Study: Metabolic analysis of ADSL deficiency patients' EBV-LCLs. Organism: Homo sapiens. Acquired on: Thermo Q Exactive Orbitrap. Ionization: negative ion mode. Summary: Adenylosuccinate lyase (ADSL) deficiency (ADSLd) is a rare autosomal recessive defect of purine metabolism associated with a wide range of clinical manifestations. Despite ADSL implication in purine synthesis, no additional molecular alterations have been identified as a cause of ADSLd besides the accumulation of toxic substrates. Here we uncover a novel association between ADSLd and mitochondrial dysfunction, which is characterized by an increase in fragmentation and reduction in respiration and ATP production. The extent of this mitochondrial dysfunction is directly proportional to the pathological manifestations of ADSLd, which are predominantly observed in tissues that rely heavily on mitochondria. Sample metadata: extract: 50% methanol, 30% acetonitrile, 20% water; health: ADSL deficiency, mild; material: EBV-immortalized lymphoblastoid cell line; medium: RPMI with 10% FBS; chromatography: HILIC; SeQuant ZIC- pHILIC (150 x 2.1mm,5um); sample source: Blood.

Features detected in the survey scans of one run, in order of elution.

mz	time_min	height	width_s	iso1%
524.201	10.19	8.9e4	10	-
433.072	10.19	8.9e4	11	-
329.088	10.19	7.5e4	9	-
170.046	10.19	5.9e4	15	-
229.044	10.21	5.6e5	16	12
201.019	10.21	2.7e5	15	-
205.832	10.21	1.8e5	68	-
265.021	10.21	1.6e5	17	-
329.079	10.21	9.7e4	7	-
277.145	10.21	8.1e4	7	-
356.150	10.23	3.0e5	14	-
107.025	10.23	2.2e5	12	-
109.041	10.23	2.0e5	9	-
144.078	10.23	1.2e5	9	-
125.900	10.25	4.3e5	15	-
213.186	10.25	1.2e5	240	-
219.164	10.25	1.1e5	24	-
131.030	10.25	1.0e5	14	-
183.018	10.25	8.7e4	10	-
223.798	10.25	7.5e4	10	-
153.092	10.25	7.1e4	14	-
185.042	10.25	6.6e4	7	-
127.045	10.25	5.4e4	5	-
467.149	10.27	4.1e5	11	18
635.200	10.27	2.4e5	11	-
145.015	10.27	1.5e5	9	-
145.112	10.27	1.4e5	12	-
803.251	10.27	1.3e5	10	-
145.084	10.27	1.2e5	11	-
263.100	10.27	1.0e5	10	-
213.049	10.27	6.9e4	15	-
88.004	10.27	6.9e4	9	-
145.204	10.27	6.7e4	15	-
115.921	10.27	6.5e4	11	-
166.040	10.27	6.3e4	63	-
73.030	10.29	4.8e5	19	-
124.007	10.29	4.2e5	5	-
145.081	10.29	3.8e5	15	-
143.916	10.29	3.1e5	5	-
215.029	10.29	1.5e5	14	-
371.131	10.29	8.8e4	18	-
72.009	10.29	8.7e4	20	-
144.030	10.29	7.8e4	4	-
269.103	10.29	6.9e4	19	-
789.236	10.29	5.9e4	7	-
126.020	10.29	5.8e4	15	-
111.020	10.31	4.9e5	19	-
95.025	10.31	2.9e5	19	-
453.133	10.31	1.4e5	8	-
621.185	10.31	8.2e4	9	-
187.004	10.31	8.1e4	8	-
342.134	10.31	7.6e4	9	-
489.131	10.31	7.4e4	9	-
487.178	10.31	6.7e4	13	-
89.044	10.31	5.4e4	28	-
127.015	10.31	5.1e4	31	-
160.849	10.31	4.9e4	13	-
98.025	10.33	5.3e5	131	-
125.900	10.33	3.0e5	6	-
132.043	10.33	2.0e5	14	-
131.041	10.33	1.8e5	13	-
158.082	10.33	9.3e4	128	-
94.993	10.33	9.1e4	13	-
126.056	10.33	6.9e4	20	-
252.169	10.33	5.5e4	6	-
251.026	10.33	4.9e4	23	-
305.012	10.35	6.2e5	13	12
285.082	10.35	6.0e5	10	-
321.079	10.35	1.8e5	13	-
307.064	10.35	7.1e4	5	-
172.062	10.35	6.6e4	19	-
193.021	10.38	2.3e5	11	-
343.062	10.38	1.7e5	8	-
249.055	10.38	1.2e5	14	-
298.985	10.38	7.7e4	6	-
383.054	10.38	6.5e4	5	-
473.163	10.38	5.9e4	5	-
273.008	10.40	1.7e5	11	-
341.109	10.40	1.6e5	13	-
216.024	10.40	1.5e5	11	-
258.993	10.40	1.3e5	9	-
313.001	10.40	8.4e4	8	-
149.061	10.40	7.4e4	33	-
202.072	10.40	6.4e4	31	-
382.989	10.40	5.8e4	11	-
166.957	10.42	1.3e5	24	-
140.919	10.42	1.1e5	14	-
177.023	10.42	6.3e4	11	-
352.137	10.42	5.4e4	14	-
188.104	10.42	5.3e4	9	-
364.957	10.42	5.2e4	6	-
378.973	10.42	4.8e4	8	-
90.971	10.44	6.0e5	75	-
80.917	10.44	2.5e5	11	-
272.884	10.44	1.8e5	15	-
188.939	10.44	1.5e5	11	-
143.916	10.44	1.4e5	8	-
142.917	10.44	1.3e5	18	-
250.037	10.44	7.1e4	18	-
140.986	10.44	6.8e4	14	-
241.108	10.44	5.1e4	23	-
196.903	10.44	5.0e4	11	-
219.141	10.44	5.0e4	41	-
228.932	10.46	2.6e5	9	-
125.900	10.46	2.6e5	19	-
184.968	10.46	2.2e5	23	-
78.919	10.46	2.1e5	15	-
235.954	10.46	1.9e5	15	-
222.765	10.46	1.7e5	9	-
176.817	10.46	1.7e5	13	-
180.813	10.46	1.5e5	13	-
146.966	10.46	1.0e5	10	-
224.763	10.46	9.1e4	10	-
294.904	10.46	8.6e4	8	-
334.897	10.46	7.2e4	8	-
220.767	10.46	6.0e4	5	-
283.078	10.46	5.6e4	9	-
181.072	10.46	5.1e4	10	-
181.087	10.46	4.8e4	11	-
154.947	10.48	5.6e5	13	-
232.925	10.48	5.2e5	13	-
173.957	10.48	4.0e5	14	17
76.970	10.48	3.5e5	15	-
162.960	10.48	3.4e5	14	-
74.025	10.48	3.0e5	15	-
122.968	10.48	1.4e5	20	-
254.882	10.48	1.4e5	13	-
94.993	10.48	9.5e4	11	-
206.047	10.48	9.4e4	16	-
233.924	10.48	8.6e4	9	-
310.903	10.48	7.4e4	11	-
206.950	10.48	7.0e4	10	-
222.915	10.48	6.2e4	8	-
155.947	10.48	6.1e4	11	-
664.119	10.50	3.2e5	10	29
174.955	10.50	2.4e5	14	-
252.884	10.50	1.2e5	13	-
313.931	10.50	9.8e4	13	-
140.978	10.50	8.5e4	16	-
208.935	10.50	7.4e4	14	-
283.155	10.50	5.3e4	10	-
234.922	10.50	5.1e4	10	-
181.014	10.50	5.1e4	16	-
390.021	10.52	1.2e5	10	-
321.131	10.52	6.9e4	10	-
209.067	10.52	5.9e4	24	-
219.087	10.52	5.8e4	23	-
183.066	10.52	5.7e4	58	-
368.038	10.54	5.2e5	13	12
278.001	10.54	1.8e5	8	-
372.023	10.54	1.4e5	9	-
114.936	10.54	9.5e4	26	-
167.071	10.54	5.9e4	19	-
386.183	10.54	5.7e4	4	-
239.093	10.54	5.2e4	35	-
257.103	10.54	5.1e4	50	-
456.006	10.54	4.8e4	6	-
96.977	10.56	4.1e5	46	-
350.041	10.56	3.6e5	11	12
195.906	10.56	3.5e5	8	-
99.045	10.56	2.7e5	18	-
117.929	10.56	1.4e5	4	-
411.090	10.56	1.2e5	10	-
244.119	10.56	1.1e5	10	-
203.056	10.56	1.1e5	18	-
227.093	10.56	1.0e5	109	-
697.105	10.56	7.7e4	9	-
209.082	10.56	7.1e4	9	-
183.103	10.56	6.3e4	24	-
143.046	10.56	6.0e4	28	-
99.926	10.56	5.6e4	9	-
271.119	10.56	5.5e4	8	-
226.109	10.56	5.5e4	18	-
331.072	10.56	5.0e4	19	-
236.078	10.56	4.9e4	18	-
98.025	10.59	5.5e5	88	-
76.970	10.59	3.8e5	7	-
153.036	10.59	1.4e5	5	-
174.077	10.59	1.4e5	15	-
189.077	10.59	1.3e5	24	-
675.123	10.59	1.3e5	6	-
293.081	10.59	8.1e4	9	-
205.035	10.59	7.4e4	9	-
200.056	10.59	7.3e4	8	-
257.067	10.59	7.1e4	7	-
245.078	10.59	6.2e4	8	-
260.024	10.59	5.4e4	9	-
105.936	10.61	6.4e5	196	-
140.072	10.61	5.5e5	23	-
653.141	10.61	2.3e5	9	37
306.100	10.61	2.2e5	12	-
657.126	10.61	1.7e5	11	-
194.869	10.61	1.5e5	43	-
229.072	10.61	1.5e5	31	-
217.072	10.61	1.4e5	16	-
424.034	10.61	1.4e5	11	-
262.087	10.61	1.4e5	11	-
306.127	10.61	1.3e5	9	-
329.124	10.61	1.0e5	10	-
344.024	10.61	9.3e4	9	-
254.078	10.61	9.1e4	10	-
216.088	10.61	9.1e4	13	-
241.072	10.61	8.1e4	18	-
116.935	10.61	6.7e4	21	-
135.541	10.61	6.6e4	10	-
177.034	10.61	6.5e4	10	-
107.934	10.63	2.9e5	175	-
215.056	10.63	2.3e5	60	-
189.040	10.63	1.9e5	45	-
304.061	10.63	1.6e5	12	-
366.991	10.63	1.4e5	10	-
243.087	10.63	1.2e5	33	-
153.533	10.63	1.2e5	9	-
205.072	10.63	1.0e5	25	-
102.020	10.63	8.1e4	23	-
386.004	10.63	8.0e4	7	-
231.051	10.63	7.7e4	20	-
613.161	10.65	5.2e5	10	31
80.965	10.65	4.3e5	257	-
125.900	10.65	3.5e5	23	-
173.045	10.65	3.0e5	63	-
635.144	10.65	3.0e5	10	31
145.051	10.65	2.8e5	30	-
76.521	10.65	2.4e5	11	-
257.078	10.65	2.4e5	9	-
367.990	10.65	1.8e5	11	-
493.110	10.65	1.5e5	6	-
153.036	10.65	1.5e5	7	-
71.014	10.65	1.4e5	13	-
260.089	10.65	1.4e5	6	-
418.070	10.65	1.3e5	5	-
369.988	10.65	1.1e5	6	-
406.002	10.65	9.6e4	10	-
517.165	10.65	9.5e4	9	-
515.091	10.65	8.8e4	11	-
99.020	10.65	8.0e4	11	-
475.112	10.67	4.3e5	11	12
78.959	10.67	3.3e5	14	-
188.963	10.67	2.9e5	11	-
184.061	10.67	2.4e5	40	-
321.088	10.67	1.5e5	15	-
196.867	10.67	1.3e5	31	-
247.082	10.67	1.3e5	6	-
519.076	10.67	1.2e5	12	-
288.066	10.67	1.2e5	12	-
679.107	10.67	8.9e4	11	-
129.541	10.67	4.8e4	12	-
90.971	10.69	6.3e5	19	-
147.043	10.69	5.6e5	10	-
146.061	10.69	2.1e5	6	-
144.067	10.69	1.7e5	20	-
357.134	10.69	1.6e5	11	-
99.056	10.69	1.3e5	5	-
157.014	10.69	9.6e4	9	-
245.067	10.69	9.1e4	6	-
295.094	10.69	4.9e4	10	-
191.020	10.71	6.2e5	12	-
73.030	10.71	5.0e5	31	-
76.970	10.71	3.7e5	11	-
85.030	10.71	3.7e5	26	-
497.094	10.71	3.5e5	12	26
305.045	10.71	2.4e5	11	-
133.087	10.71	1.3e5	19	-
200.986	10.71	1.3e5	6	-
666.128	10.71	8.3e4	6	-
488.164	10.71	5.1e4	10	-
809.156	10.73	3.4e5	9	44
202.003	10.73	2.7e5	15	-
250.093	10.73	1.3e5	7	-
169.066	10.73	1.0e5	29	-
141.056	10.73	9.7e4	39	-
234.979	10.73	9.7e4	7	-
186.026	10.73	7.8e4	10	-
562.037	10.73	7.2e4	16	-
87.009	10.75	3.4e5	196	-
293.099	10.75	3.1e5	11	-
245.971	10.75	2.2e5	14	-
71.014	10.75	1.9e5	9	-
506.099	10.75	1.6e5	9	-
484.117	10.75	1.3e5	8	-
223.028	10.75	1.1e5	62	-
331.046	10.75	7.7e4	7	-
244.023	10.75	7.4e4	6	-
146.038	10.77	3.6e5	12	-
684.085	10.77	2.1e5	15	21
831.139	10.77	1.5e5	9	-
183.971	10.77	1.3e5	6	-
170.046	10.77	1.1e5	14	-
184.002	10.77	9.4e4	9	-
233.067	10.77	8.2e4	20	-
146.097	10.77	7.0e4	6	-
201.981	10.77	6.8e4	6	-
337.063	10.79	6.0e5	11	16
146.028	10.79	4.4e5	12	-
359.045	10.79	2.0e5	12	-
145.998	10.79	1.5e5	5	-
146.095	10.79	1.3e5	12	-
194.082	10.79	1.3e5	28	-
528.081	10.79	1.1e5	11	-
384.178	10.79	7.0e4	10	-
271.082	10.79	6.4e4	8	-
128.030	10.79	6.1e4	6	-
320.011	10.81	5.6e5	20	14
261.073	10.81	4.7e5	8	-
208.020	10.81	3.6e5	18	-
267.072	10.81	3.2e5	15	-
243.062	10.81	2.8e5	10	-
199.007	10.81	1.1e5	40	-
266.005	10.81	9.7e4	8	-
199.061	10.81	9.5e4	40	-
259.082	10.81	8.5e4	19	-
302.100	10.81	6.8e4	6	-
227.056	10.81	6.8e4	36	-
359.169	10.81	6.7e4	9	-
129.056	10.83	5.2e5	469	-
71.014	10.83	1.0e5	13	-
231.087	10.83	8.8e4	43	-
245.103	10.83	8.2e4	25	-
471.106	10.83	6.6e4	9	-
257.067	10.83	6.1e4	18	-
542.059	10.83	5.7e4	13	-
166.040	10.83	5.7e4	9	-
260.129	10.83	5.3e4	43	-
123.045	10.83	4.9e4	54	-
273.992	10.86	1.9e5	10	-
187.061	10.86	1.9e5	48	-
397.989	10.86	1.1e5	20	-
219.164	10.86	9.8e4	16	-
219.186	10.86	9.5e4	9	-
255.088	10.86	6.9e4	15	-
220.083	10.86	6.2e4	9	-
231.023	10.86	5.8e4	5	-
269.140	10.86	5.2e4	9	-
297.244	10.86	4.9e4	9	-
78.919	10.88	2.5e5	18	-
236.031	10.88	1.2e5	9	-
313.985	10.88	1.0e5	6	-
411.090	10.88	8.9e4	10	-
261.029	10.88	8.7e4	8	-
170.102	10.88	7.2e4	13	-
94.971	10.88	6.2e4	11	-
219.142	10.88	5.6e4	8	-
209.082	10.88	5.1e4	9	-
225.099	10.90	1.6e5	9	-
254.882	10.90	1.4e5	11	-
350.041	10.90	1.4e5	13	-
222.915	10.90	7.6e4	9	-
206.047	10.90	7.0e4	21	-
193.018	10.90	6.6e4	9	-
250.037	10.90	6.0e4	11	-
200.057	10.90	5.4e4	6	-
158.046	10.90	5.0e4	9	-
154.947	10.92	5.7e5	10	-
232.925	10.92	4.8e5	8	-
173.957	10.92	4.5e5	9	13
96.977	10.92	4.0e5	8	-
162.960	10.92	2.8e5	11	-
174.955	10.92	2.7e5	10	-
235.954	10.92	2.3e5	11	-
228.932	10.92	2.3e5	9	-
154.062	10.92	1.4e5	10	-
188.939	10.92	1.3e5	11	-
252.884	10.92	1.2e5	10	-
272.883	10.92	9.5e4	14	-
313.931	10.92	9.4e4	8	-
233.924	10.92	6.9e4	5	-
155.947	10.92	6.8e4	8	-
114.936	10.92	6.4e4	19	-
206.950	10.92	6.4e4	13	-
192.911	10.92	5.8e4	11	-
146.966	10.92	5.6e4	8	-
117.929	10.92	5.6e4	10	-
145.087	10.92	5.3e4	16	-
124.007	10.92	5.1e4	8	-
116.929	10.94	6.6e5	13	-
195.906	10.94	2.0e5	13	-
193.072	10.94	1.5e5	78	-
372.023	10.94	8.5e4	9	-
125.900	10.96	2.7e5	18	-
94.993	10.96	9.9e4	15	-
208.935	10.96	8.2e4	13	-
226.108	10.96	6.4e4	13	-
214.071	10.96	5.2e4	20	-
383.974	10.96	4.9e4	5	-
259.977	10.98	2.6e5	10	-
132.047	10.98	1.8e5	14	-
299.969	10.98	1.2e5	9	-
181.014	10.98	7.3e4	31	-
217.008	10.98	6.5e4	10	-
365.941	10.98	5.4e4	6	-
207.830	10.98	5.0e4	10	-
223.109	10.98	5.0e4	14	-
194.005	11.00	3.5e5	13	-
305.996	11.00	2.8e5	8	-
203.834	11.00	1.0e5	30	-
227.980	11.00	8.8e4	5	-
483.079	11.00	8.1e4	6	-
131.988	11.00	7.7e4	9	-
371.006	11.00	7.4e4	5	-
461.097	11.00	6.2e4	5	-
